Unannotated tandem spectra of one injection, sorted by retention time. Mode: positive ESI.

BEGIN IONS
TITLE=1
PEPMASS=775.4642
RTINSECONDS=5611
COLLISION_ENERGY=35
757.480 100
563.583 62
597.387 31
403.247 24
629.555 23
579.275 19
758.619 13
731.597 13
713.642 12
601.789 11
END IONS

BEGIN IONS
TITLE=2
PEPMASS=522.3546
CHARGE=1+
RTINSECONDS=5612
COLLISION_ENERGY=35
504.415 100
184.034 29
END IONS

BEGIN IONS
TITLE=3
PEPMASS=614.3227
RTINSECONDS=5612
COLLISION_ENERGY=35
596.604 100
597.446 40
595.368 35
567.745 27
551.237 10
465.373 10
539.518 9
483.333 9
557.214 8
509.293 8
END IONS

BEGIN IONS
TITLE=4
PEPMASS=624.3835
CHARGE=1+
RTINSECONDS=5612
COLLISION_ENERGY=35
483.404 100
605.713 9
606.614 7
423.464 6
END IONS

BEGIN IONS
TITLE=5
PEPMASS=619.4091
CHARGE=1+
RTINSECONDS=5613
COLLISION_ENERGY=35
601.485 100
583.493 52
425.339 48
419.241 28
409.246 20
600.618 16
587.178 10
573.356 10
420.415 10
602.518 10
END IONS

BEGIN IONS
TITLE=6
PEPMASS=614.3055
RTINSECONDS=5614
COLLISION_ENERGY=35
596.552 100
597.430 71
595.398 69
227.245 63
567.613 17
568.773 16
358.866 12
497.107 12
554.587 11
267.051 11
END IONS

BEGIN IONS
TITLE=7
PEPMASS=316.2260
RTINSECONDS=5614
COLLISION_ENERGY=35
216.068 100
218.189 69
272.194 50
299.231 43
174.052 30
204.127 29
230.171 28
232.106 27
217.084 27
134.041 26
END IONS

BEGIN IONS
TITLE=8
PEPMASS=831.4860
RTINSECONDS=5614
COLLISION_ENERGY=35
813.612 100
755.106 79
812.530 54
770.692 53
510.590 52
639.402 49
470.938 44
657.569 44
795.874 41
803.634 41
END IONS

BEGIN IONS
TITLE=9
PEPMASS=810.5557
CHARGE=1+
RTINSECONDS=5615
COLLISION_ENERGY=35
793.127 100
791.925 22
485.499 9
750.073 7
613.655 6
782.534 6
501.770 5
766.909 5
265.201 5
731.901 5
END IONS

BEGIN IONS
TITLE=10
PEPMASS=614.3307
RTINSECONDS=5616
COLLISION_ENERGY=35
596.638 100
595.449 39
597.512 36
557.419 15
567.460 15
371.071 13
460.462 12
479.555 12
441.263 9
568.529 9
END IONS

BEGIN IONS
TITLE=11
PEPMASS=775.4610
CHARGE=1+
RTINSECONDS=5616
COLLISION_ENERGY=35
757.627 100
563.474 74
403.375 35
713.641 26
579.462 26
757.002 26
603.655 23
758.620 22
629.677 18
597.475 14
END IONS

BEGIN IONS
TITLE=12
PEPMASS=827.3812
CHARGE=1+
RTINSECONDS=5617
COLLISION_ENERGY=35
271.154 100
695.406 86
808.479 25
809.650 25
568.440 20
567.317 9
677.466 9
403.320 6
697.789 5
493.016 4
END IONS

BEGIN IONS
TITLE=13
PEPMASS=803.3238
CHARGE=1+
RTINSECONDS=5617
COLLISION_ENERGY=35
785.512 100
786.494 67
787.319 36
703.483 33
631.197 31
455.263 25
674.540 25
745.808 22
747.842 22
760.526 22
END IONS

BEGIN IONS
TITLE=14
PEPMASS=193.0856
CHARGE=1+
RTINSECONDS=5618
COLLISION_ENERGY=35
165.000 100
163.012 50
135.091 24
107.013 4
END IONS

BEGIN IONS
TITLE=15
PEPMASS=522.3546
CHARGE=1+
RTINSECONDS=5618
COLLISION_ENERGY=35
504.446 100
505.443 54
184.015 41
END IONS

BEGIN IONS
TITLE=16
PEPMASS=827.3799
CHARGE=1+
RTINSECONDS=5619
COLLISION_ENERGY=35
271.074 100
695.424 75
808.625 25
568.520 23
567.580 9
809.752 8
END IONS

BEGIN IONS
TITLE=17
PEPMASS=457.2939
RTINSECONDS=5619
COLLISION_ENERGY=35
425.354 100
439.379 34
247.221 24
229.156 23
407.409 18
211.265 11
421.428 7
438.534 6
END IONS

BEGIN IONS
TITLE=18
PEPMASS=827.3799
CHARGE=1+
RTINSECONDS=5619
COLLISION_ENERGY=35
271.079 100
695.392 66
696.406 25
809.432 9
272.094 9
403.282 6
569.221 4
END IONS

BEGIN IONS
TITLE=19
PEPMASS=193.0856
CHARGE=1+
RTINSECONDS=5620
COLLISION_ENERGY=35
164.980 100
163.026 55
135.038 25
106.961 5
END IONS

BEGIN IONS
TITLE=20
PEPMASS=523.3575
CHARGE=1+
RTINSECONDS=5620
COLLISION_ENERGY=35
504.466 100
505.430 45
184.030 41
END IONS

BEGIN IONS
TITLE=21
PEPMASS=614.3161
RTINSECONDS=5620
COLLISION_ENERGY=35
596.630 100
595.546 70
227.256 50
597.464 30
425.379 17
569.454 16
557.355 16
554.611 14
539.540 13
578.380 13
END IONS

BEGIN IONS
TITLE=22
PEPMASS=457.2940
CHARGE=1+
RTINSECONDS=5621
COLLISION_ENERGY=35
425.333 100
439.320 28
247.101 26
229.193 22
407.276 14
211.194 11
438.467 4
END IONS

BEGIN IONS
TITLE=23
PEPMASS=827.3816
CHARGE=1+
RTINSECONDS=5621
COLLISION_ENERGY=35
271.088 100
695.271 56
696.342 23
272.067 11
END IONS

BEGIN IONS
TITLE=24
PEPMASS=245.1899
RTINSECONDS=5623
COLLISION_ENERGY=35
175.077 100
161.113 88
227.228 84
189.123 72
147.045 68
217.206 53
133.065 52
203.135 49
135.036 33
143.102 30
END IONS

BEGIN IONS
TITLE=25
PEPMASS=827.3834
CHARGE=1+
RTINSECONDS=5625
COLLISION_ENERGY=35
271.135 100
696.381 98
272.201 58
697.395 29
810.616 19
695.418 18
811.697 10
678.537 6
313.335 6
273.057 6
END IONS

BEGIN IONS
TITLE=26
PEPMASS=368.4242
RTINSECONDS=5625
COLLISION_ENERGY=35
350.314 100
351.263 26
327.223 16
332.291 14
294.207 13
359.870 12
310.272 10
308.245 10
279.910 9
338.242 8
END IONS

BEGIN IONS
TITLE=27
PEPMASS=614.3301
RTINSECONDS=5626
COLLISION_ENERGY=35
595.526 100
596.631 95
227.117 58
597.377 48
567.544 27
510.095 20
553.472 17
570.007 14
564.488 14
429.202 13
END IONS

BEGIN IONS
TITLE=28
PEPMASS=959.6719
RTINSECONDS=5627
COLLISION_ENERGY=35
533.682 100
940.925 95
515.477 82
800.774 82
518.486 73
871.670 65
799.749 65
932.026 57
899.234 57
941.894 51
END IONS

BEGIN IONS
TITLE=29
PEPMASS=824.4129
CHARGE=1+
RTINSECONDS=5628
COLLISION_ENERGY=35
566.419 100
806.527 56
491.315 14
805.618 10
548.301 7
499.059 6
749.710 6
628.364 5
574.690 5
420.286 4
END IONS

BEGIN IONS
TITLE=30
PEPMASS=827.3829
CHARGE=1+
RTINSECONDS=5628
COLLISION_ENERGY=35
271.138 100
696.479 74
272.185 51
697.413 14
695.547 14
810.716 9
273.208 7
678.502 5
811.668 5
403.202 4
END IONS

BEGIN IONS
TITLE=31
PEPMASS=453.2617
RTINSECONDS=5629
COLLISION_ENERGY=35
421.403 100
435.401 60
311.161 54
343.178 46
313.285 35
344.290 32
434.668 28
331.257 24
243.100 23
312.237 15
END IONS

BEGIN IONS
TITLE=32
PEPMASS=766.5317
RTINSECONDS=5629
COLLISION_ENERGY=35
749.497 100
748.582 36
705.477 10
720.352 8
291.246 8
335.104 6
422.749 6
721.373 6
732.648 6
666.717 6
END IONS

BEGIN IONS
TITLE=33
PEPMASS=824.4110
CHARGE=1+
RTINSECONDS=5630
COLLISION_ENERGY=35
566.332 100
806.592 59
805.689 17
491.250 11
548.424 8
731.489 6
532.859 5
556.426 5
749.667 5
388.319 5
END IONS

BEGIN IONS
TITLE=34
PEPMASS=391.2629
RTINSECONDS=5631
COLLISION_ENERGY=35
373.317 100
277.196 25
275.221 5
END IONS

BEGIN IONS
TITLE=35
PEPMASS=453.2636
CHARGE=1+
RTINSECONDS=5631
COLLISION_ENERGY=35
421.296 100
435.355 68
311.225 46
343.249 41
313.341 28
344.236 27
331.312 25
243.104 22
312.209 19
403.288 14
END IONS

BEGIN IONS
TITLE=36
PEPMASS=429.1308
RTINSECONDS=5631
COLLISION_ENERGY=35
236.987 100
411.332 98
410.320 51
341.152 50
383.447 20
317.018 18
392.678 17
382.465 15
378.898 13
412.384 12
END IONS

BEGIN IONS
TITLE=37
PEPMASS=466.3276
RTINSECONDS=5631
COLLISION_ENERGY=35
448.323 100
447.523 28
423.318 19
449.285 12
425.064 10
442.876 8
429.993 8
435.334 6
433.344 6
173.005 5
END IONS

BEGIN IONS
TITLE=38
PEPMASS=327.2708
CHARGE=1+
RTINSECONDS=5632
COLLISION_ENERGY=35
310.277 100
309.262 87
249.285 12
213.125 10
128.923 9
143.001 9
250.292 8
282.294 7
227.156 6
291.277 5
END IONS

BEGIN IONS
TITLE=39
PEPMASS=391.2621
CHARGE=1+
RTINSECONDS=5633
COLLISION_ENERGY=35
373.331 100
277.182 27
275.149 6
END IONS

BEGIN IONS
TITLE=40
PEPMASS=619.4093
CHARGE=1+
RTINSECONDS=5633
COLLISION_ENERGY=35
425.314 100
601.388 67
602.525 42
426.407 30
409.280 12
583.618 10
410.398 7
576.559 7
584.559 7
603.462 5
END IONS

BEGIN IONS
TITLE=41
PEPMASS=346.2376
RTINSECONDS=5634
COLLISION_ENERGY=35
286.251 100
314.335 25
318.317 16
194.055 6
328.309 6
327.299 5
154.011 4
END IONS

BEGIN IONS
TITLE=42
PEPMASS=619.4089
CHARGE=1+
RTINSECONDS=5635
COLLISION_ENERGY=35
425.296 100
601.510 67
602.547 44
426.394 37
409.384 15
583.535 13
576.571 9
584.554 6
600.846 6
574.044 4
END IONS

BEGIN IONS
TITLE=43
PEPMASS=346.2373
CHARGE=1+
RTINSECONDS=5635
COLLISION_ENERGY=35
286.233 100
314.201 20
318.251 15
328.223 5
194.090 4
327.227 4
154.018 4
END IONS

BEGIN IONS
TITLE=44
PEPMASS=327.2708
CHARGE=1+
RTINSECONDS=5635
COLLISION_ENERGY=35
310.245 100
309.262 76
249.174 8
128.990 8
142.891 8
212.990 7
227.156 7
214.030 6
250.245 6
268.229 5
END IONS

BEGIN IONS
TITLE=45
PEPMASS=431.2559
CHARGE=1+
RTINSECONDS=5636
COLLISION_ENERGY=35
413.340 100
412.466 70
375.242 31
169.142 28
311.360 26
357.311 24
343.235 23
263.321 23
371.159 23
399.242 20
END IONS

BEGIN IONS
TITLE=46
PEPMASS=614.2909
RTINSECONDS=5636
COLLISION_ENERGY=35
595.476 100
596.510 96
553.715 39
597.310 32
352.326 30
525.399 29
567.877 29
554.773 23
501.400 20
583.225 19
END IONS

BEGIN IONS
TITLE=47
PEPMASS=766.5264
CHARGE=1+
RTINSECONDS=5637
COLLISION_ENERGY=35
749.472 100
748.491 25
265.261 8
747.613 7
722.434 7
317.374 5
335.087 5
734.913 5
645.259 5
291.332 4
END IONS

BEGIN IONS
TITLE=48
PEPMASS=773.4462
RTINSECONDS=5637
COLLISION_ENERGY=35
595.340 100
755.207 99
729.602 94
755.873 70
756.581 64
711.555 60
563.425 44
522.309 42
646.478 41
686.600 39
END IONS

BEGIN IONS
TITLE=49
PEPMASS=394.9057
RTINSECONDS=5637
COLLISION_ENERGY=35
377.377 100
376.325 85
348.338 58
336.237 30
335.182 29
349.311 28
337.299 26
345.137 14
351.188 12
302.262 12
END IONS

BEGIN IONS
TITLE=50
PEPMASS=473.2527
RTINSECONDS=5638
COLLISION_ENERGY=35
455.373 100
441.395 48
454.415 48
409.258 35
437.342 31
329.263 29
391.351 27
399.290 24
339.141 22
373.277 20
END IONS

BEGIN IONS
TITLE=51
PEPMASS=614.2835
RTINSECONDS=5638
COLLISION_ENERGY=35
595.456 100
596.569 72
578.742 27
555.762 25
352.172 23
582.375 22
597.368 22
567.661 21
483.048 20
539.405 19
END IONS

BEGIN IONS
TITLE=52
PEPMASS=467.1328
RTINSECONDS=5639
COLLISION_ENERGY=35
193.121 100
165.057 52
448.277 45
449.375 34
407.436 9
295.259 8
423.416 7
409.336 6
259.102 6
435.344 5
END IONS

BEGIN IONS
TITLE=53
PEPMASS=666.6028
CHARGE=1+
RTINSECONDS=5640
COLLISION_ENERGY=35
648.356 100
649.066 71
606.429 51
608.410 47
604.619 30
610.250 24
620.339 23
649.824 23
616.490 22
607.466 21
END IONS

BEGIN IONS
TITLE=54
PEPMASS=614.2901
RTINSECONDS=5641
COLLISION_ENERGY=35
595.697 100
553.366 56
596.648 50
567.457 47
578.544 40
568.306 31
597.425 21
501.568 21
511.818 18
334.325 18
END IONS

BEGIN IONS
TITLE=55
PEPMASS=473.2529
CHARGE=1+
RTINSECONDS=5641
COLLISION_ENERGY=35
455.366 100
437.185 46
339.209 27
454.294 27
399.419 23
440.675 23
409.240 21
441.530 20
423.158 19
413.363 18
END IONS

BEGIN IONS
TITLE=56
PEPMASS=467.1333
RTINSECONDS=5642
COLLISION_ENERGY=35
193.029 100
165.036 61
448.344 54
449.293 28
407.363 14
423.233 12
295.276 9
160.944 8
431.305 7
409.402 7
END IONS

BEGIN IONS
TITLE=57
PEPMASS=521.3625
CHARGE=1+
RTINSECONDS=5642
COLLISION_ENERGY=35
375.320 100
503.474 84
485.448 46
293.316 35
463.461 27
235.161 26
357.386 22
461.326 18
345.266 17
457.442 15
END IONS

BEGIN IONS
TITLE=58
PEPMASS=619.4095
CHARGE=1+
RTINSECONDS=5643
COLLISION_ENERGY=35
425.302 100
601.511 70
583.507 26
600.699 23
409.307 11
559.515 10
573.486 5
565.504 4
379.333 4
END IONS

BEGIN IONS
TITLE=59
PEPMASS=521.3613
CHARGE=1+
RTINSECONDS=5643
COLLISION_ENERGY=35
375.320 100
503.390 73
485.499 38
293.266 37
220.930 18
233.129 17
461.330 17
502.560 15
207.255 15
457.383 14
END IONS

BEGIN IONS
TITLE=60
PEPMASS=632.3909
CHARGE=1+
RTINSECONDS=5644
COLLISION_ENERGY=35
614.547 100
491.485 52
613.891 42
572.626 6
573.660 4
590.711 4
459.185 4
END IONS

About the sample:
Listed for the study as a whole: Petroselinum crispum, blank sample
Mass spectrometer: LTQ-FT (Thermo Fisher Scientific)
Run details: tissue: root; organism: Petroselinum crispum; cultivar: Paramount
Title: LC-MS analysis of parsley
